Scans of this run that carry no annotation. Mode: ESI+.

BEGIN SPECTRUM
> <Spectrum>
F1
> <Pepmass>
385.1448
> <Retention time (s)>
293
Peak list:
114.953 7
132.089 8
138.056 8
147.081 7
155.102 8
165.053 7
167.025 12
186.105 7
198.104 43
199.108 8
202.952 9
213.002 9
214.096 24
217.105 11
227.125 9
230.090 7
231.059 7
279.974 8
283.989 9
297.095 8
311.989 10
318.074 8
319.146 7
326.102 8
359.252 8
367.268 7
379.145 8
385.143 100
END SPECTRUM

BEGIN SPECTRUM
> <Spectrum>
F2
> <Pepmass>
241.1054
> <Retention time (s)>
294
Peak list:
102.947 10
110.072 6
147.099 7
149.095 6
173.040 9
177.019 4
181.033 9
186.984 6
190.973 6
196.071 6
211.118 11
219.049 7
239.162 7
241.106 100
END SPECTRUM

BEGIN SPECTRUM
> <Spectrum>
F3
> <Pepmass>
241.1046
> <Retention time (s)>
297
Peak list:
113.962 11
115.036 5
123.116 15
124.082 9
138.067 15
141.953 9
143.042 15
150.096 5
155.034 11
183.017 12
183.148 10
195.136 8
199.048 9
200.072 8
203.030 13
205.077 9
210.031 4
223.170 15
224.136 8
241.106 100
END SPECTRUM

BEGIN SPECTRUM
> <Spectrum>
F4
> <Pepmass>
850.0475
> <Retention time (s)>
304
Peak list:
146.165 8
175.995 13
201.122 8
215.969 8
222.924 8
226.914 13
227.931 7
235.100 11
334.980 8
350.886 7
352.209 14
440.066 10
450.035 8
505.933 8
528.932 9
547.479 10
551.821 8
579.977 9
586.156 9
594.738 8
600.777 8
662.038 7
663.482 12
721.453 13
735.470 9
807.994 100
808.979 11
809.025 12
END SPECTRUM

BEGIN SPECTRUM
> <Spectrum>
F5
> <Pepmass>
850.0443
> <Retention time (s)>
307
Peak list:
156.014 8
173.990 8
175.985 8
218.907 9
219.032 9
246.982 14
261.106 8
291.155 8
364.231 11
395.267 9
405.876 9
416.893 9
416.985 8
422.029 8
435.792 9
468.967 10
487.047 8
543.736 9
569.404 8
599.857 10
634.304 9
655.979 8
667.983 9
675.996 15
676.884 8
681.038 9
808.004 100
809.004 22
END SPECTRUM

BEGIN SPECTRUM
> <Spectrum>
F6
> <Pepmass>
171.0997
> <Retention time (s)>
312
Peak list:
83.008 13
84.959 17
125.099 8
127.093 5
131.928 7
148.977 10
149.051 8
149.918 6
149.945 7
152.003 10
165.008 10
171.100 100
END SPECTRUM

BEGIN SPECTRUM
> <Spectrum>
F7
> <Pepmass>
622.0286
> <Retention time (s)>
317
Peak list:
167.953 2
207.984 2
212.920 2
227.932 2
245.934 6
247.922 2
267.943 4
271.936 2
290.923 3
329.960 2
331.952 3
351.971 2
391.979 3
392.986 2
393.970 3
394.953 4
411.979 3
413.972 4
438.951 2
455.987 2
472.458 2
476.002 4
477.990 8
503.060 2
540.007 13
541.020 2
558.021 3
622.030 100
END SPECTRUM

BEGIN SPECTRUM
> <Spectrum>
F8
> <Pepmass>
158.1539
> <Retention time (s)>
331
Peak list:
95.087 7
98.004 7
102.090 8
113.948 4
116.992 5
130.068 14
139.033 10
140.999 7
143.009 10
146.958 8
158.157 100
END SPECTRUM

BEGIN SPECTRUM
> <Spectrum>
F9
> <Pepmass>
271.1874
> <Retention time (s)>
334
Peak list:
79.979 6
93.069 10
93.908 5
123.078 10
130.900 5
167.004 11
180.057 11
182.949 10
187.026 12
188.868 4
194.079 11
213.080 9
249.097 9
251.071 9
252.205 3
271.190 100
END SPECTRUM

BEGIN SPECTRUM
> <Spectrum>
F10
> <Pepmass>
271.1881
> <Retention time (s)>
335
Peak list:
85.101 8
123.083 8
134.070 10
162.141 10
186.986 9
193.086 7
194.981 8
199.094 8
201.147 8
214.112 10
236.083 5
237.179 7
262.990 10
269.241 4
271.188 100
END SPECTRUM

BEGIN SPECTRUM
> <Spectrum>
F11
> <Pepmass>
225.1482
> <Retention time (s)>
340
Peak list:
81.054 7
97.967 8
115.035 10
116.955 8
119.084 9
139.133 9
143.958 7
149.056 6
164.980 3
167.996 8
177.091 8
179.021 10
182.863 6
195.095 9
205.031 8
210.126 17
225.151 100
END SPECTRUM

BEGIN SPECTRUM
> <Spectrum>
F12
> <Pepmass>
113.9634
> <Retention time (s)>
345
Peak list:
85.066 17
90.946 11
97.028 15
113.962 100
END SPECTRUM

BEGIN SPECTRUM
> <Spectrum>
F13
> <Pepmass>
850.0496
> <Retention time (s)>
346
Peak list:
102.057 14
223.989 14
227.120 11
227.931 11
241.102 11
243.125 12
245.940 13
248.051 12
250.154 12
368.074 13
443.823 13
575.986 13
626.972 13
714.100 12
715.012 14
719.342 13
733.904 12
746.893 12
787.467 20
808.012 100
809.003 14
810.020 13
825.672 17
837.379 19
846.363 20
847.103 14
847.688 21
848.458 14
END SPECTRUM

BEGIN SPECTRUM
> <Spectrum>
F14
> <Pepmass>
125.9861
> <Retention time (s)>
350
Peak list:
84.958 100
87.004 11
96.039 5
97.992 10
110.059 11
END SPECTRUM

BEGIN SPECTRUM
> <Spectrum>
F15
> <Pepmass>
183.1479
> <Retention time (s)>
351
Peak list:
84.958 21
88.935 20
95.089 16
99.002 15
100.997 15
110.075 19
128.984 9
130.965 18
136.085 15
137.126 22
141.950 19
142.965 15
150.065 27
156.140 100
158.040 17
159.970 20
161.014 14
167.045 15
167.112 13
172.013 6
183.148 39
END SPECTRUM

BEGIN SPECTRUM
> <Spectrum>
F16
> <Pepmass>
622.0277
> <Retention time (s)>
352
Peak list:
91.055 5
198.987 5
207.032 7
224.958 6
227.928 19
245.934 7
248.930 5
254.138 5
254.931 10
267.936 9
270.031 4
271.932 5
287.047 5
288.938 8
329.958 4
331.962 6
334.930 4
350.948 5
351.960 6
399.179 5
416.955 4
475.989 9
477.991 5
483.016 4
484.948 4
540.001 9
558.009 6
622.034 100
END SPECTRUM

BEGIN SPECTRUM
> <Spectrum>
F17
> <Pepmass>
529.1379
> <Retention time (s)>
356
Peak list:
101.947 4
176.914 3
181.017 4
189.020 23
199.030 5
202.103 4
207.031 16
208.037 8
225.043 23
232.917 4
233.020 9
243.054 9
245.074 6
251.022 12
266.922 4
269.031 17
307.051 25
311.180 4
325.015 4
325.061 100
326.061 17
343.079 5
354.125 3
435.970 3
460.906 4
486.790 4
519.502 4
529.144 4
END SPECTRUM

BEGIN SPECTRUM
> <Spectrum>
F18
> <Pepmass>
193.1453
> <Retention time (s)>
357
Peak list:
82.064 34
83.022 7
83.073 100
96.077 9
110.095 8
111.932 8
122.103 8
126.998 7
128.054 14
129.062 11
133.016 7
133.071 9
135.041 15
138.067 13
148.024 7
152.977 10
153.024 8
153.992 7
156.037 8
158.045 10
162.094 12
165.010 7
170.053 17
170.091 7
170.977 7
171.102 13
180.085 7
189.018 10
END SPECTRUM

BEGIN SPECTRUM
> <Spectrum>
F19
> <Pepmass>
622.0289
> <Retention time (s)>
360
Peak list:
146.094 3
185.974 4
204.976 6
223.935 4
225.920 4
228.917 4
232.926 8
246.920 7
247.938 6
262.115 3
267.942 4
268.988 4
269.933 5
289.950 5
291.936 4
351.963 6
353.958 5
372.874 4
415.975 4
453.544 5
455.989 5
457.984 5
519.095 4
540.008 17
541.018 5
558.014 5
596.987 4
622.028 100
END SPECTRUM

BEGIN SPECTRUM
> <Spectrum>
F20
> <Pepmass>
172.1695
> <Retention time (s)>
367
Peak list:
76.881 11
83.086 11
84.997 10
88.077 23
92.025 11
117.066 13
126.091 10
130.124 10
139.014 10
143.002 7
144.998 10
149.010 9
150.023 11
172.172 100
END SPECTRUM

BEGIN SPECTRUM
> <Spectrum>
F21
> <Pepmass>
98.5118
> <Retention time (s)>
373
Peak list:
77.999 18
79.017 12
86.017 11
87.004 100
96.017 11
97.009 10
END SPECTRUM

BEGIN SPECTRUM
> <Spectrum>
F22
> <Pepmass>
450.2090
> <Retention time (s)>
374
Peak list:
83.051 15
120.079 16
151.010 25
189.149 15
190.986 12
195.073 19
196.153 19
199.038 17
210.925 18
219.082 14
220.102 12
231.890 16
237.003 16
245.076 32
323.230 20
325.967 14
330.172 14
331.978 16
339.214 22
362.917 12
368.929 17
375.075 18
381.135 13
384.007 12
389.245 12
401.049 14
448.291 15
450.207 100
END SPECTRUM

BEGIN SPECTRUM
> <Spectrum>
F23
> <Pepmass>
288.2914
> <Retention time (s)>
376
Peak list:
88.081 5
89.056 8
101.060 10
106.085 20
141.094 6
162.999 8
203.035 9
214.984 10
215.014 3
227.166 4
242.243 8
247.229 10
256.033 6
259.086 9
263.871 10
265.022 9
286.103 6
288.292 100
END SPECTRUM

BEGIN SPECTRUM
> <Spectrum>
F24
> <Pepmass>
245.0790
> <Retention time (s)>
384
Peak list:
83.021 6
116.976 6
119.007 5
119.084 13
124.083 12
133.066 5
138.995 4
145.015 7
157.144 8
158.978 6
163.027 5
172.085 5
186.182 3
187.966 5
193.005 4
199.011 6
203.915 4
203.970 3
205.016 6
229.115 5
245.079 100
END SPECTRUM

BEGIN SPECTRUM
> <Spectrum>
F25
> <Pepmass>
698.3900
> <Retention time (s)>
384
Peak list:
102.093 39
124.999 10
167.076 14
168.964 13
184.073 100
184.173 13
241.192 13
246.936 10
281.795 13
302.137 13
308.021 12
312.988 12
315.140 10
327.109 10
331.948 11
335.768 10
368.079 11
382.162 12
389.818 11
417.194 12
434.828 13
499.163 14
572.621 12
577.063 10
585.874 10
592.820 31
598.787 11
698.391 63
END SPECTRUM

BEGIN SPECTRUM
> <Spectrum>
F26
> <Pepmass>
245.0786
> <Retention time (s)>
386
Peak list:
80.948 5
83.085 6
98.042 6
102.943 7
117.982 4
124.087 12
143.949 7
160.928 5
160.988 2
161.010 8
163.021 6
175.151 6
181.065 4
184.155 4
185.159 13
189.158 2
202.950 6
223.053 7
241.961 8
245.079 100
END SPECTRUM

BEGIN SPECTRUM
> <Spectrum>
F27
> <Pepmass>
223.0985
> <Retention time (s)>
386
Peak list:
121.029 5
141.959 3
148.874 2
149.023 100
150.026 11
177.057 37
206.031 2
207.032 2
END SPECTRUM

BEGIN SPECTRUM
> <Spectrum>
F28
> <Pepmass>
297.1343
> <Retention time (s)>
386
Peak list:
81.071 13
101.059 16
111.081 9
133.064 100
134.960 16
141.059 21
141.114 6
147.063 19
149.025 25
160.993 19
169.886 10
176.911 16
184.075 11
197.153 17
199.099 11
221.890 5
232.925 12
235.975 8
236.931 15
237.149 12
239.169 13
240.139 12
257.006 8
275.012 17
292.942 8
295.218 14
END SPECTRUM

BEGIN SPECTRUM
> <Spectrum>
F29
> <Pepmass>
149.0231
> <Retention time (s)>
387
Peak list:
102.095 7
116.971 9
121.029 23
121.068 5
129.940 11
149.025 100
END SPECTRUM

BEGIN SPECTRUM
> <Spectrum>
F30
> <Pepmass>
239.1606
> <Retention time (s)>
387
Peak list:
82.869 74
97.061 62
102.951 98
111.075 53
114.040 38
148.078 100
172.039 40
174.993 47
181.120 83
193.012 62
239.162 51
END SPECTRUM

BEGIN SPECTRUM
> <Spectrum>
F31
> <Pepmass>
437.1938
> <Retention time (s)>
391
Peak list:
112.120 7
205.131 8
220.957 5
223.132 5
245.076 6
250.879 5
258.970 4
264.959 6
270.885 6
272.094 7
301.989 8
303.192 4
304.906 7
305.959 5
312.130 4
319.148 5
331.944 13
334.830 5
336.825 9
339.109 6
354.896 4
358.147 6
390.768 7
394.853 5
415.029 7
416.943 10
434.893 4
437.197 100
END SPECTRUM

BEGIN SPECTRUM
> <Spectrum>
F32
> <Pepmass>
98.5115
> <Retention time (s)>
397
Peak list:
77.998 48
86.006 17
87.005 100
90.951 14
94.029 25
96.007 49
96.998 19
97.010 20
END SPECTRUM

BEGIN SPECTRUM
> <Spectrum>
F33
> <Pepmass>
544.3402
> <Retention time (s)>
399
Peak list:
86.060 8
86.104 8
93.067 9
128.995 6
147.012 7
184.074 100
211.095 7
221.019 8
228.020 9
229.924 10
261.975 7
302.909 10
316.885 6
323.202 7
346.827 8
410.234 6
417.076 10
435.227 6
436.912 7
477.935 9
495.308 6
496.897 12
498.493 15
499.499 9
502.886 7
505.594 8
507.502 15
544.345 52
END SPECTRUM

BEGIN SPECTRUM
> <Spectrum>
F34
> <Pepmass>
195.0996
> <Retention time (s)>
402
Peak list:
95.051 22
98.984 7
133.931 15
135.041 11
135.090 4
138.076 7
139.037 10
149.028 7
149.064 19
152.945 9
153.956 11
154.968 29
167.070 100
168.083 9
171.221 5
172.940 6
177.027 8
184.037 9
190.962 5
END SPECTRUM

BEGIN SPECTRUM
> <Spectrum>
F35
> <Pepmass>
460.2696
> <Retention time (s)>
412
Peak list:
104.060 15
119.086 100
130.996 12
135.001 14
135.079 11
149.019 11
153.021 16
191.106 15
211.009 10
211.133 10
215.073 10
227.146 14
249.183 12
276.181 12
281.141 22
312.039 12
343.181 16
373.136 13
395.065 11
399.236 14
415.218 9
415.239 11
416.219 11
417.209 14
432.963 12
436.956 9
457.221 14
460.264 16
END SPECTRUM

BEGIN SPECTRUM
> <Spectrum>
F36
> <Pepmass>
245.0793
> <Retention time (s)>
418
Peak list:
83.018 13
97.990 13
110.979 19
113.962 11
116.993 13
124.089 9
125.985 11
129.050 12
142.086 15
154.048 13
156.972 14
157.142 9
177.988 4
191.008 13
203.024 8
207.139 11
220.870 9
226.065 7
236.093 11
245.078 100
END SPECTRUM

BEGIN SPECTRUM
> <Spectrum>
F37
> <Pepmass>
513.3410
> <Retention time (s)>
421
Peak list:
80.947 13
95.084 13
99.949 15
114.070 14
119.082 15
176.991 14
200.980 15
215.087 16
240.792 20
254.115 18
257.073 18
264.990 15
268.914 21
303.116 16
306.089 15
318.762 16
334.196 14
337.234 15
376.055 20
392.852 16
396.196 18
397.235 23
433.391 14
434.681 20
471.189 14
479.195 19
511.226 14
513.344 100
END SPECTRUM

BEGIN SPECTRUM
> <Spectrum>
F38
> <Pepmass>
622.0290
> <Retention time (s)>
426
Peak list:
83.019 5
133.071 6
154.074 4
208.972 4
210.918 4
225.930 4
226.918 7
230.905 4
243.942 8
245.932 9
254.927 5
257.076 5
274.930 5
291.940 8
292.922 7
310.942 5
316.677 5
329.956 4
382.926 5
393.968 4
411.987 6
438.225 4
469.120 4
477.985 5
518.697 5
531.864 4
540.011 18
622.032 100
END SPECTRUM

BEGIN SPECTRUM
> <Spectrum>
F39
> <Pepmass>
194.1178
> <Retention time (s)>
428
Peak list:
83.021 18
91.058 17
98.984 26
105.068 16
112.990 16
135.020 24
135.042 14
137.964 17
138.067 32
142.897 12
170.926 9
170.953 21
194.115 100
END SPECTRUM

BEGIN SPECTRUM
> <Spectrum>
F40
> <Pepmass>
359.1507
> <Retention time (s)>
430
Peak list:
77.003 10
83.089 11
84.960 7
105.034 47
149.059 100
150.060 10
156.907 9
168.937 11
172.953 8
183.041 10
184.067 7
184.947 10
210.214 9
210.958 5
221.185 10
258.863 9
259.146 13
265.136 12
267.231 6
269.070 8
269.959 4
273.183 12
299.163 15
340.243 8
END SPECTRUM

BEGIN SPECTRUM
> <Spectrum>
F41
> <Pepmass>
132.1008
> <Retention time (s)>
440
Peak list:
86.097 100
98.009 11
115.965 12
126.020 13
132.100 35
END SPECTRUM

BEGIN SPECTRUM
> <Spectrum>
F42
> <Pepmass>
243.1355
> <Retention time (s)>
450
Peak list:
80.943 5
83.088 4
84.960 8
97.063 6
102.973 10
129.083 9
139.002 4
140.991 4
141.068 8
141.956 11
142.895 6
161.013 5
178.026 5
179.002 6
183.148 6
184.826 4
185.989 7
191.075 9
201.010 6
209.045 4
218.872 5
219.103 7
220.814 4
220.960 7
221.978 4
223.091 4
240.966 6
243.136 100
END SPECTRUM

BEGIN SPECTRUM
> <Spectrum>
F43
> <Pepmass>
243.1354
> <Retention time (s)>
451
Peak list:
83.022 6
96.963 9
123.079 10
142.999 10
167.107 13
174.992 8
175.029 9
182.024 9
183.147 16
185.975 10
186.990 10
192.917 9
197.049 5
198.116 11
202.034 11
243.134 100
END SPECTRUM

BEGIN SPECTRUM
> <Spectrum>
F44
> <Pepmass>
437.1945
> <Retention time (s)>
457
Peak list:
87.044 5
124.991 7
139.061 10
147.118 6
179.029 5
184.078 6
224.045 6
260.887 8
271.042 6
274.952 7
284.319 8
295.203 5
304.115 7
329.054 8
339.287 5
359.242 7
363.011 7
364.926 8
375.272 6
379.253 7
380.773 9
406.946 7
419.146 5
421.243 7
429.899 7
434.689 5
435.333 6
437.194 100
END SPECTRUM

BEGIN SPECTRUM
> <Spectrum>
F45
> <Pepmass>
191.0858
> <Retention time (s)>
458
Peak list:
78.924 3
83.021 3
88.954 5
88.992 4
133.958 4
152.936 5
165.071 15
172.883 4
189.070 13
191.086 100
END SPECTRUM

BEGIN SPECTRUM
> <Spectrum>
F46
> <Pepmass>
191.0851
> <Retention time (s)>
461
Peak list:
82.945 9
151.016 6
165.069 5
189.071 11
191.086 100
END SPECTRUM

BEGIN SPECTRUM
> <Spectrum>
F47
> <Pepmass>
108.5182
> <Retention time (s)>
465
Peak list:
77.999 57
87.005 78
96.007 100
104.020 34
END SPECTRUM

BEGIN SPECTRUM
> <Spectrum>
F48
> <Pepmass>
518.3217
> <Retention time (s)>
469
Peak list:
86.093 16
104.107 53
105.109 25
128.079 16
136.848 11
150.939 12
163.009 17
184.071 47
185.091 17
204.998 17
296.816 12
313.269 20
326.933 11
335.122 11
337.279 12
349.154 12
384.459 12
417.269 18
439.729 12
458.543 14
459.252 57
460.246 23
462.213 11
470.965 11
515.243 10
515.802 14
516.345 12
518.326 100
END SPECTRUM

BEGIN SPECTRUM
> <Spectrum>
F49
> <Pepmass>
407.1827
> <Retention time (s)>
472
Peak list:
83.087 5
143.013 6
149.015 5
159.971 6
183.062 5
184.066 6
198.967 5
232.945 4
245.038 5
277.150 6
306.687 4
310.951 6
320.296 4
320.832 5
337.174 4
337.201 6
339.222 5
342.188 5
349.168 9
363.808 4
366.393 5
367.196 5
369.192 4
377.178 4
384.772 11
393.780 7
405.304 6
407.186 100
END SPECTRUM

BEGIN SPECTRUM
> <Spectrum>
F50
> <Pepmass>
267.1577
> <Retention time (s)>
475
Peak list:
99.078 8
101.032 6
119.083 9
123.082 6
136.931 7
139.009 6
148.976 8
158.003 8
162.945 3
167.000 10
167.044 11
169.155 3
173.133 8
175.147 9
193.000 6
196.997 5
198.012 8
204.999 8
207.161 7
207.183 8
208.979 6
210.107 7
215.186 8
221.116 6
232.035 8
251.199 6
267.158 100
END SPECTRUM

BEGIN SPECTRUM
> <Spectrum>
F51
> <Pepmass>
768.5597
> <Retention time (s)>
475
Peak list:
80.948 7
123.043 5
125.001 16
145.004 4
166.068 5
184.072 100
185.074 8
237.990 5
294.038 4
314.900 6
369.152 5
380.168 4
385.182 4
388.873 4
409.002 6
424.175 5
453.188 5
581.041 4
618.871 5
643.942 4
688.063 5
690.641 4
719.831 5
731.314 6
732.459 6
738.362 5
762.412 5
768.565 20
END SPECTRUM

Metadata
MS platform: maXis 4G
Sample: run type: blank
Study: Nobel twin study blood plasma
Repository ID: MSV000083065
